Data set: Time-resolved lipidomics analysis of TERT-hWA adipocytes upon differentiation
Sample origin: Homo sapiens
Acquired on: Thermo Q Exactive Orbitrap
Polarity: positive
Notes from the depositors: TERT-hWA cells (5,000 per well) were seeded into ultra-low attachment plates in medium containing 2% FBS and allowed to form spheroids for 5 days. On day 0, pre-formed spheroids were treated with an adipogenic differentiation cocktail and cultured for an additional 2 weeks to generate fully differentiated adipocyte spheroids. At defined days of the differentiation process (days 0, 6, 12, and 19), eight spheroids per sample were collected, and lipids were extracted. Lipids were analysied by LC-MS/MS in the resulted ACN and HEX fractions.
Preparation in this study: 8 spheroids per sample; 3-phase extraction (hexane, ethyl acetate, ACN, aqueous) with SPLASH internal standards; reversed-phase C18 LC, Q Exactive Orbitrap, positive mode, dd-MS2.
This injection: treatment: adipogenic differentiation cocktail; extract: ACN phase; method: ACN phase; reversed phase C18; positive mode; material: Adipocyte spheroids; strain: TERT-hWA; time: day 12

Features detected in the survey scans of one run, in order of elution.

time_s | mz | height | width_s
1622 | 281.1653 | 1.3e5 | 642
1622 | 281.2110 | 5.2e4 | 167
1624 | 320.2071 | 1.1e5 | 573
1624 | 531.4780 | 8.6e4 | 416
1624 | 341.0939 | 7.5e4 | 459
1624 | 321.2057 | 7.0e4 | 740
1624 | 272.2225 | 6.7e4 | 467
1624 | 476.4191 | 6.5e4 | 154
1624 | 371.1014 | 5.8e4 | 53
1624 | 338.3420 | 5.2e4 | 26
1624 | 304.2124 | 5.1e4 | 21
1624 | 378.3217 | 5.0e4 | 19
1627 | 319.2247 | 1.9e5 | 948
1627 | 315.2534 | 1.6e5 | 684
1627 | 324.2749 | 1.4e5 | 924
1627 | 290.1602 | 1.1e5 | 522
1627 | 317.3054 | 1.1e5 | 772
1627 | 493.4451 | 5.9e4 | 156
1627 | 290.9526 | 5.8e4 | 66
1627 | 460.3063 | 5.8e4 | 98
1627 | 389.2690 | 5.1e4 | 42
1627 | 256.1624 | 4.9e4 | 37
1627 | 330.1910 | 4.6e4 | 37
1630 | 257.1903 | 1.4e5 | 589
1630 | 332.2067 | 1.3e5 | 817
1630 | 260.1497 | 1.2e5 | 708
1630 | 538.1641 | 7.6e4 | 315
1630 | 326.2544 | 7.4e4 | 270
1630 | 316.2121 | 6.3e4 | 406
1630 | 329.2109 | 5.3e4 | 61
1632 | 493.4091 | 1.9e5 | 451
1632 | 765.5785 | 1.1e5 | 583
1632 | 274.1886 | 8.5e4 | 485
1632 | 391.2583 | 6.9e4 | 575
1632 | 307.3042 | 5.4e4 | 37
1635 | 295.1156 | 1.4e5 | 586
1635 | 400.8281 | 8.8e4 | 719
1635 | 320.2435 | 8.6e4 | 368
1635 | 306.2427 | 6.9e4 | 1177
1635 | 405.2641 | 5.9e4 | 29
1635 | 284.2223 | 5.2e4 | 50
1638 | 372.3197 | 1.9e5 | 684
1638 | 398.8880 | 1.8e5 | 400
1638 | 492.4420 | 1.7e5 | 305
1638 | 541.4512 | 7.7e4 | 732
1638 | 448.3509 | 7.2e4 | 424
1638 | 832.2417 | 6.9e4 | 281
1638 | 353.1940 | 6.7e4 | 58
1638 | 323.1822 | 5.8e4 | 21
1638 | 281.8429 | 5.2e4 | 24
1638 | 554.1964 | 4.8e4 | 24
1638 | 419.3521 | 4.8e4 | 26
1640 | 363.1720 | 2.0e5 | 684
1640 | 335.2215 | 1.5e5 | 684
1640 | 469.3936 | 1.0e5 | 964
1640 | 293.2100 | 7.5e4 | 884
1640 | 339.1784 | 6.2e4 | 82
1640 | 555.1779 | 5.7e4 | 40
1640 | 387.1361 | 5.7e4 | 122
1640 | 307.1521 | 5.0e4 | 58
1643 | 336.2021 | 1.3e5 | 544
1643 | 389.3465 | 8.2e4 | 708
1643 | 563.3707 | 7.7e4 | 331
1643 | 291.8717 | 6.3e4 | 146
1643 | 273.1393 | 5.5e4 | 16
1645 | 433.3318 | 1.2e5 | 456
1645 | 277.1417 | 1.2e5 | 650
1645 | 295.2270 | 1.0e5 | 711
1645 | 330.1701 | 8.6e4 | 767
1645 | 327.3819 | 7.4e4 | 66
1645 | 377.2690 | 7.1e4 | 443
1645 | 332.8402 | 6.5e4 | 188
1645 | 365.1940 | 4.5e4 | 32
1648 | 256.2638 | 1.3e5 | 804
1648 | 302.1966 | 1.1e5 | 1307
1648 | 284.2668 | 1.1e5 | 1084
1648 | 293.1963 | 9.6e4 | 748
1648 | 409.3726 | 9.1e4 | 799
1648 | 688.2015 | 5.0e4 | 13
1651 | 403.2332 | 1.8e5 | 746
1651 | 289.9319 | 1.4e5 | 265
1651 | 322.8686 | 7.0e4 | 140
1651 | 304.2125 | 5.7e4 | 66
1651 | 688.5215 | 5.7e4 | 106
1651 | 334.8374 | 5.7e4 | 64
1651 | 268.1992 | 5.4e4 | 72
1653 | 297.1689 | 8.8e4 | 820
1653 | 585.4501 | 6.7e4 | 164
1653 | 391.2639 | 4.8e4 | 32
1653 | 364.2567 | 4.5e4 | 16
1656 | 274.8817 | 1.3e5 | 597
1656 | 376.2334 | 8.9e4 | 703
1656 | 353.1575 | 8.4e4 | 788
1656 | 553.1985 | 7.8e4 | 1012
1656 | 594.6025 | 7.1e4 | 98
1656 | 390.8562 | 5.5e4 | 26
1659 | 411.1728 | 1.3e5 | 467
1659 | 288.2254 | 8.9e4 | 604
1659 | 364.2336 | 8.4e4 | 724
1659 | 480.1586 | 8.3e4 | 628
1659 | 613.1840 | 6.9e4 | 119
1659 | 391.3113 | 5.6e4 | 236
1659 | 290.2775 | 5.3e4 | 50
1661 | 251.1635 | 1.0e5 | 858
1661 | 601.4721 | 6.0e4 | 103
1661 | 279.1942 | 5.8e4 | 244
1661 | 325.2925 | 5.8e4 | 66
1661 | 538.8004 | 4.9e4 | 19
1664 | 274.1651 | 1.5e5 | 820
1664 | 425.9070 | 7.9e4 | 350
1664 | 378.3216 | 5.6e4 | 16
1664 | 524.3962 | 5.0e4 | 11
1664 | 364.1753 | 4.8e4 | 37
1667 | 251.1264 | 1.3e5 | 804
1667 | 322.2956 | 6.7e4 | 135
1667 | 585.4770 | 6.5e4 | 101
1667 | 389.1123 | 5.3e4 | 26
1667 | 284.3314 | 4.8e4 | 26
1667 | 536.8035 | 4.7e4 | 24
1667 | 274.1716 | 4.5e4 | 29
1669 | 278.1318 | 8.9e4 | 607
1669 | 557.4461 | 8.1e4 | 708
1669 | 286.2017 | 7.3e4 | 557
1669 | 334.2952 | 6.1e4 | 82
1669 | 391.3058 | 4.5e4 | 21
1672 | 330.9003 | 1.9e5 | 403
1672 | 260.1941 | 9.1e4 | 546
1672 | 252.0507 | 6.7e4 | 238
1672 | 276.1447 | 6.4e4 | 278
1672 | 310.2006 | 6.0e4 | 29
1672 | 462.1471 | 6.0e4 | 32
1672 | 374.2176 | 5.5e4 | 26
1672 | 415.3168 | 4.8e4 | 26
1675 | 450.3584 | 1.5e5 | 647
1675 | 366.2643 | 1.3e5 | 485
1675 | 320.8717 | 9.9e4 | 241
1675 | 271.2271 | 7.1e4 | 845
1675 | 456.8474 | 6.8e4 | 315
1675 | 362.2273 | 6.2e4 | 220
1675 | 353.2302 | 6.0e4 | 42
1677 | 261.2428 | 1.3e5 | 703
1677 | 332.0059 | 1.0e5 | 583
1677 | 420.2601 | 7.3e4 | 636
1677 | 560.4237 | 6.7e4 | 132
1677 | 269.0746 | 5.5e4 | 50
1677 | 257.2114 | 5.3e4 | 24
1680 | 268.1757 | 8.1e4 | 1114
1680 | 386.9190 | 7.1e4 | 167
1680 | 349.2372 | 7.1e4 | 283
1680 | 360.2374 | 5.5e4 | 85
1683 | 260.1860 | 1.5e5 | 700
1683 | 386.1518 | 1.4e5 | 1434
1683 | 400.2336 | 1.1e5 | 623
1683 | 264.9101 | 8.5e4 | 262
1683 | 321.2406 | 8.3e4 | 522
1683 | 307.3042 | 6.3e4 | 48
1683 | 323.1826 | 5.2e4 | 21
1683 | 253.1206 | 5.0e4 | 19
1685 | 314.2693 | 1.8e5 | 1143
1685 | 257.0999 | 8.2e4 | 738
1685 | 388.8595 | 8.0e4 | 230
1685 | 392.2288 | 7.9e4 | 528
1685 | 355.1734 | 6.7e4 | 339
1685 | 278.1602 | 5.8e4 | 124
1685 | 292.1758 | 5.5e4 | 66
1685 | 389.2688 | 5.1e4 | 34
1688 | 378.2128 | 1.5e5 | 620
1688 | 380.2799 | 1.4e5 | 477
1688 | 347.8904 | 8.5e4 | 225
1688 | 337.1626 | 7.5e4 | 796
1688 | 359.8592 | 7.3e4 | 299
1688 | 348.2022 | 6.9e4 | 435
1688 | 302.1591 | 6.0e4 | 101
1688 | 390.8562 | 5.2e4 | 19
1690 | 285.9649 | 1.2e5 | 416
1690 | 271.1532 | 1.1e5 | 817
1690 | 479.3936 | 1.1e5 | 573
1690 | 267.2687 | 6.2e4 | 188
1693 | 395.3566 | 1.4e5 | 1071
1693 | 310.2230 | 7.1e4 | 1297
1693 | 355.2820 | 6.1e4 | 61
1693 | 415.8779 | 5.7e4 | 26
1693 | 280.1757 | 4.7e4 | 50
1693 | 298.2017 | 4.3e4 | 24
1696 | 316.1754 | 9.0e4 | 754
1696 | 524.8347 | 7.5e4 | 167
1696 | 374.3270 | 6.9e4 | 416
1696 | 405.2641 | 6.3e4 | 34
1696 | 301.1637 | 6.3e4 | 294
1696 | 319.2846 | 6.1e4 | 260
1696 | 374.2176 | 5.8e4 | 11
1696 | 408.3324 | 5.4e4 | 13
1698 | 475.4155 | 1.7e5 | 435
1698 | 357.9194 | 7.6e4 | 273
1698 | 285.1693 | 7.5e4 | 767
1698 | 399.2500 | 6.9e4 | 611
1698 | 646.4600 | 6.4e4 | 101
1701 | 269.2479 | 1.8e5 | 796
1701 | 554.1768 | 1.3e5 | 999
1701 | 257.1749 | 7.4e4 | 358
1701 | 470.8124 | 6.8e4 | 156
1701 | 352.2338 | 6.6e4 | 199
1701 | 371.1014 | 5.6e4 | 87
1701 | 344.2066 | 4.9e4 | 29
1704 | 265.2166 | 1.9e5 | 658
1704 | 253.1802 | 1.6e5 | 764
1704 | 571.4619 | 1.1e5 | 796
1704 | 253.2164 | 1.0e5 | 589
1704 | 276.1809 | 9.4e4 | 570
1704 | 297.2792 | 7.3e4 | 506
1704 | 498.4007 | 5.5e4 | 178
1704 | 372.0664 | 5.2e4 | 21
1704 | 364.2570 | 5.1e4 | 37
1706 | 279.2322 | 1.7e5 | 735
1706 | 300.2022 | 1.4e5 | 1235
1706 | 332.9994 | 1.1e5 | 536
1706 | 299.2584 | 9.0e4 | 597
1706 | 464.2936 | 7.4e4 | 544
1706 | 360.2016 | 6.3e4 | 64
1709 | 644.4954 | 1.2e5 | 517
1709 | 513.4199 | 9.1e4 | 943
1709 | 665.4615 | 7.6e4 | 374
1712 | 301.9007 | 1.1e5 | 767
1712 | 257.2114 | 5.7e4 | 48
1712 | 258.2068 | 5.7e4 | 19
1714 | 338.2322 | 9.0e4 | 591
1714 | 276.2174 | 7.5e4 | 1095
1714 | 286.1653 | 5.9e4 | 169
1714 | 387.1359 | 5.6e4 | 16
1714 | 429.8440 | 5.4e4 | 16
1717 | 252.9976 | 1.6e5 | 697
1717 | 328.2485 | 5.8e4 | 114
1717 | 268.1992 | 5.6e4 | 138
1720 | 283.1156 | 1.2e5 | 636
1720 | 290.9526 | 5.9e4 | 58
1720 | 300.2537 | 4.5e4 | 13
1722 | 336.2384 | 6.2e4 | 64
1722 | 344.1857 | 5.3e4 | 19
1722 | 369.2976 | 4.8e4 | 19
1725 | 538.1462 | 6.0e4 | 77
1725 | 327.3820 | 6.0e4 | 98
1725 | 305.1722 | 5.4e4 | 21
1725 | 284.2223 | 5.4e4 | 64
1725 | 378.3216 | 5.3e4 | 71
1725 | 563.8223 | 5.0e4 | 29
1728 | 626.2124 | 7.3e4 | 403
1728 | 585.4771 | 5.9e4 | 45
1730 | 555.1774 | 6.0e4 | 148
1730 | 389.1125 | 5.2e4 | 40
1733 | 344.0352 | 5.6e4 | 53
1735 | 372.0665 | 4.4e4 | 16
1738 | 493.8944 | 6.1e4 | 26
1741 | 427.8472 | 8.1e4 | 735
1741 | 277.1780 | 7.0e4 | 866
1741 | 311.2948 | 6.0e4 | 215
1741 | 353.1940 | 5.8e4 | 42
1741 | 334.2952 | 5.1e4 | 34
1741 | 462.1471 | 4.6e4 | 19
1743 | 269.1749 | 1.2e5 | 785
1746 | 334.1864 | 1.5e5 | 578
1746 | 402.8248 | 8.2e4 | 573
1746 | 628.1939 | 6.0e4 | 236
1746 | 310.2006 | 5.9e4 | 40
1746 | 371.8851 | 5.0e4 | 19
1749 | 311.2206 | 7.6e4 | 689
1749 | 477.9057 | 6.1e4 | 32
1749 | 524.3960 | 6.1e4 | 48
1754 | 363.2532 | 2.0e5 | 663
1754 | 672.5264 | 6.3e4 | 214
1754 | 344.2069 | 4.9e4 | 29
1757 | 304.1758 | 1.3e5 | 581
1757 | 380.2285 | 6.4e4 | 109
1757 | 536.8035 | 6.0e4 | 42
1757 | 364.1753 | 4.9e4 | 29
1757 | 374.0636 | 4.4e4 | 16
1759 | 285.2427 | 7.4e4 | 804
1759 | 601.4721 | 5.6e4 | 64
1759 | 478.9273 | 5.5e4 | 48
1759 | 302.1594 | 5.4e4 | 34
1759 | 307.1521 | 5.1e4 | 56
1762 | 255.2322 | 1.9e5 | 1018
1762 | 750.5594 | 7.5e4 | 440
1762 | 498.4003 | 6.8e4 | 19
1762 | 493.8944 | 6.8e4 | 19
1762 | 400.8847 | 6.7e4 | 268
1762 | 646.4602 | 6.4e4 | 95
1762 | 291.8717 | 5.5e4 | 37
1762 | 833.2423 | 5.5e4 | 29
1762 | 560.4235 | 5.2e4 | 24
1765 | 326.2690 | 1.1e5 | 514
1765 | 331.2235 | 1.0e5 | 983
1765 | 585.4772 | 6.4e4 | 42
1765 | 374.2176 | 5.5e4 | 69
1767 | 258.2068 | 5.1e4 | 37
1770 | 281.1364 | 1.1e5 | 620
1770 | 279.1803 | 6.5e4 | 612
1770 | 310.2006 | 6.1e4 | 61
1770 | 684.8038 | 5.8e4 | 13
1770 | 451.3622 | 5.0e4 | 24
1773 | 339.1784 | 6.8e4 | 69
1773 | 300.1810 | 6.3e4 | 512
1773 | 279.1942 | 6.1e4 | 74
1773 | 563.8220 | 5.7e4 | 24
1773 | 323.1823 | 5.1e4 | 45
1775 | 439.3830 | 1.6e5 | 1165
1775 | 483.4095 | 1.6e5 | 1141
1775 | 527.4356 | 1.5e5 | 951
1775 | 280.1756 | 4.7e4 | 16
1778 | 453.3986 | 1.0e5 | 820
1778 | 265.1421 | 9.9e4 | 772
1778 | 298.2459 | 7.5e4 | 225
1778 | 476.4190 | 6.6e4 | 26
1778 | 344.0351 | 6.5e4 | 85
1778 | 289.1776 | 6.0e4 | 42
1780 | 342.8691 | 2.0e5 | 1151
1780 | 255.1959 | 1.2e5 | 716
1780 | 255.1212 | 9.5e4 | 671
1780 | 774.2743 | 5.3e4 | 34
1783 | 288.1808 | 1.2e5 | 860
1783 | 305.1722 | 5.9e4 | 24
1783 | 588.5532 | 5.9e4 | 34
1783 | 402.3583 | 5.5e4 | 53
1783 | 442.2150 | 5.4e4 | 19
1783 | 418.2442 | 5.2e4 | 19
1783 | 307.3043 | 5.2e4 | 42
1786 | 465.3777 | 7.5e4 | 767
1786 | 281.2111 | 5.2e4 | 45
1788 | 262.1653 | 1.3e5 | 581
1788 | 407.2796 | 7.1e4 | 403
1788 | 386.9190 | 6.8e4 | 24
1788 | 273.1390 | 5.7e4 | 42
1788 | 429.3194 | 5.6e4 | 42
1788 | 325.2926 | 4.6e4 | 34
1791 | 495.8345 | 6.6e4 | 435
1791 | 818.7822 | 5.5e4 | 13
1791 | 468.8728 | 5.4e4 | 111
1791 | 371.1014 | 4.8e4 | 48
1794 | 281.2477 | 1.3e5 | 889
1794 | 369.2976 | 5.9e4 | 16
1796 | 356.2795 | 1.6e5 | 620
1796 | 385.1841 | 1.4e5 | 679
1796 | 309.1313 | 1.1e5 | 644
1796 | 252.1890 | 1.0e5 | 871
1796 | 330.2641 | 6.1e4 | 257
1796 | 372.0663 | 5.8e4 | 32
1796 | 628.1940 | 5.2e4 | 56
1799 | 294.1551 | 2.0e5 | 687
1799 | 278.2694 | 8.1e4 | 756
1799 | 468.8156 | 6.9e4 | 999
1799 | 267.2320 | 6.7e4 | 440
1799 | 327.3820 | 6.6e4 | 61
1799 | 498.4008 | 6.1e4 | 106
1799 | 536.8036 | 6.0e4 | 157
1799 | 462.1472 | 5.7e4 | 21
1799 | 322.2958 | 4.8e4 | 16
1802 | 329.1575 | 1.6e5 | 876
1802 | 306.9435 | 1.3e5 | 376
1802 | 439.8725 | 5.3e4 | 32
1804 | 304.2125 | 6.3e4 | 109
1804 | 429.8440 | 5.5e4 | 42
1804 | 328.2485 | 5.5e4 | 103
1807 | 332.8972 | 6.5e4 | 149
1810 | 323.1470 | 1.2e5 | 743
1810 | 832.2420 | 7.9e4 | 151
1810 | 279.1210 | 7.1e4 | 700
1810 | 283.1755 | 6.7e4 | 331
1812 | 350.2178 | 5.3e4 | 29
1815 | 291.1569 | 6.2e4 | 111
1815 | 429.3193 | 5.3e4 | 27
1815 | 688.5214 | 5.3e4 | 19
1815 | 524.3962 | 5.3e4 | 19
1818 | 257.2114 | 5.6e4 | 98
1820 | 327.1785 | 1.2e5 | 708
1820 | 343.1733 | 9.7e4 | 692
1820 | 351.1783 | 7.4e4 | 451
1820 | 748.8555 | 5.5e4 | 24
1820 | 284.3314 | 5.3e4 | 74
1823 | 478.1789 | 1.0e5 | 551
1823 | 381.3412 | 6.5e4 | 326
1823 | 341.2673 | 5.2e4 | 64
1823 | 896.7985 | 5.2e4 | 19
1826 | 258.2069 | 5.3e4 | 35
1826 | 405.2640 | 4.7e4 | 19
1828 | 276.8788 | 8.6e4 | 820
1828 | 387.1361 | 5.4e4 | 149
1828 | 334.3316 | 5.1e4 | 35
1831 | 281.1736 | 1.7e5 | 1092
1831 | 253.1206 | 4.7e4 | 24
1833 | 429.2617 | 1.3e5 | 1074
1833 | 563.8224 | 5.0e4 | 45
1836 | 352.3062 | 1.4e5 | 972
1836 | 309.2275 | 1.2e5 | 892
1836 | 287.9618 | 1.1e5 | 427
1836 | 538.1460 | 6.3e4 | 170
1836 | 752.7920 | 6.1e4 | 24
1836 | 462.1470 | 5.7e4 | 50
1836 | 372.0663 | 5.6e4 | 58
1836 | 334.2953 | 5.1e4 | 93
1836 | 588.5533 | 5.1e4 | 35
1839 | 338.2691 | 1.3e5 | 467
